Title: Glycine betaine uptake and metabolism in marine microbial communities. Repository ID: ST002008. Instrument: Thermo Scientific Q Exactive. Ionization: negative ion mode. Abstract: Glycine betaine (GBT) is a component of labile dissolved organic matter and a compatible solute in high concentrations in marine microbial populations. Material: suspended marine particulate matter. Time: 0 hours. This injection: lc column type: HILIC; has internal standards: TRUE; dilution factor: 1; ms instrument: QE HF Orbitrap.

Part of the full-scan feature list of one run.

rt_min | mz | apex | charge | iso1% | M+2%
12.00 | 108.019 | 2.3e5 | - | - | -
12.00 | 173.083 | 1.4e5 | - | - | -
12.00 | 157.012 | 1.4e5 | - | - | -
12.00 | 133.059 | 1.3e5 | - | - | -
12.02 | 168.027 | 2.9e5 | - | - | -
12.02 | 96.056 | 1.1e5 | - | - | -
12.03 | 92.024 | 5.3e5 | - | - | -
12.03 | 128.034 | 4.3e5 | - | - | -
12.03 | 317.055 | 3.4e5 | - | - | -
12.03 | 124.051 | 2.7e5 | - | - | -
12.03 | 173.046 | 1.3e5 | - | - | -
12.05 | 60.981 | 7.6e5 | - | - | -
12.05 | 102.055 | 5.2e5 | - | - | -
12.05 | 237.124 | 1.2e5 | - | - | -
12.06 | 228.022 | 2.0e5 | - | - | -
12.06 | 246.930 | 1.1e5 | - | - | -
12.08 | 186.025 | 2.8e5 | - | - | -
12.08 | 189.078 | 1.5e5 | - | - | -
12.10 | 226.018 | 2.4e5 | - | - | -
12.13 | 161.045 | 1.6e5 | - | - | -
12.14 | 213.073 | 1.6e5 | - | - | -
12.14 | 190.974 | 1.5e5 | - | - | -
12.14 | 61.010 | 1.5e5 | - | - | -
12.20 | 61.008 | 1.9e5 | - | - | -
12.22 | 132.029 | 2.5e5 | - | - | -
12.25 | 82.040 | 4.4e5 | - | - | -
12.25 | 175.062 | 1.9e5 | - | - | -
12.25 | 177.078 | 1.8e5 | - | - | -
12.25 | 265.910 | 1.7e5 | - | - | -
12.25 | 173.083 | 1.6e5 | - | - | -
12.25 | 129.091 | 1.3e5 | - | - | -
12.27 | 210.059 | 1.7e5 | - | - | -
12.28 | 188.954 | 1.2e5 | - | - | -
12.30 | 61.036 | 3.6e5 | - | - | -
12.30 | 339.904 | 2.4e5 | - | - | -
12.30 | 85.028 | 1.4e5 | - | - | -
12.31 | 337.906 | 4.7e5 | - | - | -
12.31 | 60.973 | 1.7e5 | - | - | -
12.31 | 61.037 | 1.5e5 | - | - | -
12.31 | 125.899 | 1.4e5 | - | - | -
